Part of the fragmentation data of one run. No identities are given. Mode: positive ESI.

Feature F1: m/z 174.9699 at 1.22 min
MAIN PEAKS	97.9944 107.0005 108.0004 116.0058 117.0011 125.0100 137.0004 146.0072 156.0076 156.9632 174.9722
OTHER PEAKS	90.9843 98.9941 100.0734 106.9596 108.9905 113.0674 116.9800 118.0004 128.9679 129.0930 131.0558 134.9394 134.9787 137.9949 138.9508 139.9514 140.9468 141.9529 147.0076 158.0028 173.0851

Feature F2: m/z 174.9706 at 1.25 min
MAIN PEAKS	97.9935 107.0000 107.9981 116.0053 137.0022 146.0060 147.0015 156.9614 174.9743
OTHER PEAKS	88.9522 90.9845 96.0919 98.9932 99.9879 101.0035 102.9571 108.9387 116.9844 117.0060 125.0095 126.0084 130.0099 134.9784 138.9559 140.9530 142.0132 147.9287 149.0250 154.9901 156.1035 157.1060 158.0854 158.9633 162.0464

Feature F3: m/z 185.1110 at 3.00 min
MAIN PEAKS	97.0463 97.9701 98.9865 101.0434 106.9658 111.0616 115.0229 115.0613 116.9714 123.0808 125.0850 127.0168 127.0934 128.0958 130.9533 130.9715 135.0852 136.0330 141.9572 143.0846 143.1030 144.1358 145.1064 146.0177 146.1061 147.0657 149.0954 153.0412 163.1132 163.9419 164.1190 164.9656 165.0974 166.1332 166.9972 183.1124

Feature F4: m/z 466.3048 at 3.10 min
MAIN PEAKS	158.0809 227.1415 319.2479 337.2544 338.2570 412.2840 413.2892 414.2886 430.2947 431.3032 448.3112 449.3115
OTHER PEAKS	121.1023 126.9752 136.9816 158.8946 165.0931 181.1017 199.1501 224.1235 224.1563 230.1708 237.8155 244.9710 250.1758 285.9461 288.1312 290.2059 331.6993 335.1665 385.0569 389.0627 397.8627 422.1007 432.3066 436.1807

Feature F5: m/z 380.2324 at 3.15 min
MAIN PEAKS	95.0527 121.1013 169.0578 179.0637 181.0828 182.1181 183.1483 183.9735 193.1201 195.0667 195.1306 196.8945 197.1284 213.1266 221.0796 226.9480 229.1180 240.1075 252.1945 254.0057 276.9474 279.2010 295.1908 300.1563 301.0739 301.1399 301.1675 302.1354 319.1617 333.1362 335.1080 339.1645 351.0701 365.1979 377.3276 378.2489

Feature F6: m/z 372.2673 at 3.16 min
MAIN PEAKS	128.1063 142.1223 156.1363 212.2011 213.2014
OTHER PEAKS	79.9560 100.0733 114.0919 116.0539 119.0881 123.1027 125.1027 127.8738 135.1173 143.0670 151.1387 152.1411 157.1431 159.0576 161.0772 163.0763 167.1349 194.0783 203.1036 214.0924 214.8065 244.1336 251.0989 292.9314 292.9859 295.1464 304.1557 321.9162 327.1943 339.1169 355.1242

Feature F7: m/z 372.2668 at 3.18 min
MAIN PEAKS	142.1245 156.1400 212.2005
OTHER PEAKS	128.1074 139.0627 143.0708 170.1643 213.2023

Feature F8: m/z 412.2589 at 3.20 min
MAIN PEAKS	145.1050 153.0559 159.9954 163.1400 176.0906 179.0398 183.0596 196.1051 201.0734 218.9777 231.0232 233.8574 234.1819 235.1161 237.1592 254.9871 255.0951 265.0708 274.1822 281.9083 314.9093 317.1278 332.9185 337.2505 341.1581 371.1750 385.1742 394.2543 395.2585 410.2551

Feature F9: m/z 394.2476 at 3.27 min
MAIN PEAKS	234.1839 392.2415
OTHER PEAKS	197.1282 235.1898

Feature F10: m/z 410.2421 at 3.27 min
MAIN PEAKS	123.0411 153.0511 190.0872 199.0564 208.0868 212.2069 214.2122 227.0744 234.1850 234.9455 252.1950 254.1299 255.0795 257.0446 284.2091 287.0751 290.1453 330.2044 331.1925 332.0588 338.1836 347.1845 353.2259 364.2417 365.2492 372.6648 374.1263 376.1848 380.2467 392.2458 393.1096 393.2383 395.2751 407.2509 407.9749 408.2246

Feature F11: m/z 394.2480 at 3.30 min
MAIN PEAKS	234.1812 392.2408
OTHER PEAKS	197.1278 207.0970 235.1852 350.2293 363.1788 375.3859

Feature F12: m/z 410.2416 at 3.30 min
MAIN PEAKS	99.0447 156.1344 157.0984 163.1452 177.0931 199.0559 212.2097 234.1826 235.1834 251.1907 257.1242 276.0079 279.1149 300.1015 331.8990 345.1549 362.2755 364.2446 365.1299 365.2520 366.2509 370.0793 379.2521 387.2475 392.2468 407.2014 407.2874 408.2188

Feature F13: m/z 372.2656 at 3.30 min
MAIN PEAKS	156.1365 212.2010 213.2032
OTHER PEAKS	128.1076 142.1243 143.1299 157.1447 161.0826 163.1493 166.0434 214.2083

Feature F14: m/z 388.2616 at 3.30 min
MAIN PEAKS	142.1242 212.2010 213.2039
OTHER PEAKS	123.0808 123.1183 128.1060 129.1103 134.0692 147.1164 156.1358 159.0665 163.1452 164.1535 170.1904 185.0904 191.1065 212.2464 234.1839 245.0834 249.9966 272.9709 288.1077 300.8847 311.1381 321.0923 365.1375 371.2672 388.2587

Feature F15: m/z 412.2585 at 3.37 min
MAIN PEAKS	184.0966 212.1989 213.1994 234.1790 337.2686 364.2431 394.2600 409.2456 410.2486
OTHER PEAKS	124.0475 150.1250 153.0558 156.1368 166.9961 173.1292 191.0678 192.1368 207.1000 217.1202 227.1221 227.9838 230.0742 233.0545 234.1252 257.1336 301.1504 303.1050 307.0822 322.1950 364.0085 364.3010 367.0337 377.3240 392.2384 410.1653

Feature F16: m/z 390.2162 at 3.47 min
MAIN PEAKS	94.0523 118.9494 128.1071 129.1127 133.0158 133.0663 137.0936 144.0092 170.1152 179.0320 212.2008 213.2102 214.2081 234.1827 251.1340 263.1594 264.1613 269.1567 299.9534 324.1454 329.9982 339.1211 388.2534

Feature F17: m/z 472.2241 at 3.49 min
MAIN PEAKS	97.0639 160.0709 165.0547 168.1039 169.0549 171.9501 181.9705 197.0873 212.1993 214.1187 229.1241 234.1838 235.1850 237.0824 259.2090 263.1009 273.1548 285.0649 287.1353 291.1594 302.8763 333.2126 338.9850 359.2206 360.3268 383.1221 400.9413 405.6618 407.4115 408.2178 415.0398 424.2132 436.7794 453.3052 470.1914 470.2958

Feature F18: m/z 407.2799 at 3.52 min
MAIN PEAKS	101.0054 127.0987 135.0504 154.0523 171.1108 174.9831 175.0621 179.1012 196.0954 197.1006 199.0651 213.0077 217.0822 219.1104 227.1162 231.8953 234.1850 239.1034 241.1823 248.1401 249.1004 261.1097 269.1598 280.1200 286.1347 294.9518 295.0441 310.0997 326.9031 362.2261 364.2400 367.2169 375.2123 384.3934 397.0494 405.1353

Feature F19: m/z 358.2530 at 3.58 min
MAIN PEAKS	142.1234 212.2018 213.2049 340.2507
OTHER PEAKS	63.9298 72.9549 91.0557 100.0745 109.1063 111.0810 125.0427 128.1049 129.0538 135.0551 136.0330 142.0851 156.1361 158.1404 160.1010 163.0893 163.1522 205.1257 220.9379 226.0378 255.0730 291.2107 309.1052 311.1030 315.0987 322.3704 334.0710 347.1509 358.2562

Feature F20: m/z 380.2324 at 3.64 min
MAIN PEAKS	133.0985 141.0249 151.0435 169.0496 211.0756 229.0685 234.1839 235.1882 241.1021 251.9453 262.0499 319.1445 342.9548 361.0455 361.0985 367.2287 377.2381 378.2625
OTHER PEAKS	123.0809 127.1122 129.1105 167.0761 179.1279 185.0444 201.1685 213.0195 221.0907 224.0702 237.1809 245.1676 263.2020 263.9931 264.3328 295.1367 337.6823 362.2310

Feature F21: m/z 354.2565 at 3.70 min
MAIN PEAKS	100.0754 105.9616 110.0612 110.0990 121.1037 128.1082 138.1022 147.0778 149.1318 154.0870 155.0173 155.0867 156.1012 156.1345 157.1059 158.1980 174.1087 175.0412 181.1581 201.1684 202.1407 212.2036 243.0282 243.1306 252.7325 257.0764 277.1367 284.1486 295.1093 306.1937 311.1136 313.1848 328.3515 329.1454 336.2500

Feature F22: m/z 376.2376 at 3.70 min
MAIN PEAKS	90.0197 135.0829 138.0973 147.0802 153.0905 156.1032 156.1420 157.1434 158.1029 167.1069 175.1069 185.0146 196.1275 199.0596 211.0660 212.2042 213.2004 213.7783 214.2081 220.1369 241.1144 246.0690 267.0872 297.1197 306.6954 335.0794 347.1584 354.2639 355.2688 356.2703 357.2813 361.2043

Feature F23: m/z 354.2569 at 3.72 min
MAIN PEAKS	47.0639 107.0855 110.0591 110.0950 117.9853 121.1015 128.1027 128.1195 130.1574 139.0910 141.0887 142.0834 156.0624 156.1031 157.1003 157.1309 158.1104 174.1132 175.1163 181.1565 210.1216 212.1980 212.9962 241.0804 261.1099 267.1230 291.1360 292.1931 309.1053 323.1213 325.1351 336.2532 336.7063 337.2560 352.1828 352.2438

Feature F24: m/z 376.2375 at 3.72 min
MAIN PEAKS	94.0735 111.0993 117.9291 119.0818 123.1184 125.0539 131.0900 142.1252 156.1015 157.0186 158.1079 167.1044 175.1131 175.1386 176.1093 209.0439 210.1129 212.1991 221.0504 233.1337 268.1552 301.1472 302.1393 335.0648 336.2463 354.2627 354.3039 355.2645 356.2693
OTHER PEAKS	174.1161 232.1380 243.0188 332.1711 337.2507 345.1366 355.7064

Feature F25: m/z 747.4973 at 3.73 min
MAIN PEAKS	376.2466 394.2570 395.2589
OTHER PEAKS	324.2508 377.2490 392.2386 393.2419 396.2656

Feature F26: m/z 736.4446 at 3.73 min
MAIN PEAKS	376.2452 394.2573 395.2594
OTHER PEAKS	364.2482 365.2000 395.2042 396.2675

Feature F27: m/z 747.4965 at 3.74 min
MAIN PEAKS	376.2463 394.2575 395.2589
OTHER PEAKS	377.2498 392.2401 396.2630

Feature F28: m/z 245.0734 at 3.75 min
MAIN PEAKS	96.9973 109.1007 119.0492 135.0597 145.1004 146.9982 151.0508 162.9721 163.1478 165.0089 166.0486 181.0697 183.1163 197.1157 199.0642 206.1119 212.0648 212.2001 213.0775 215.1178 217.0413 224.1357 225.0782 225.1589 227.1133 235.0522 236.7672 238.0767 238.1781

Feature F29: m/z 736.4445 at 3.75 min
MAIN PEAKS	376.2468 394.2571 395.2606
OTHER PEAKS	234.1873 364.2434 377.2475 395.2063 396.2634

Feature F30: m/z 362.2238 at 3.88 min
MAIN PEAKS	135.0440 151.0338 153.0547 162.9675 165.0499 166.0512 167.1070 187.0725 189.0213 195.0988 205.0879 205.1173 206.1268 207.0999 221.1197 225.0874 234.1846 235.0311 236.0451 237.0716 244.1870 247.1316 251.0585 251.1216 260.0619 261.1477 262.0629 273.1422 301.1427 315.2025 317.1465 319.1548 331.1915 334.0203 347.1757 360.2498

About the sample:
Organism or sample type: Cyanobacteria
Acquired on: maXis
Preparation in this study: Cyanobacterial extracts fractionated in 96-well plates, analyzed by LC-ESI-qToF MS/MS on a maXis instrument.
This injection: method: LC-ESI-qToF MS/MS, maXis
Title: Cyanobacteria
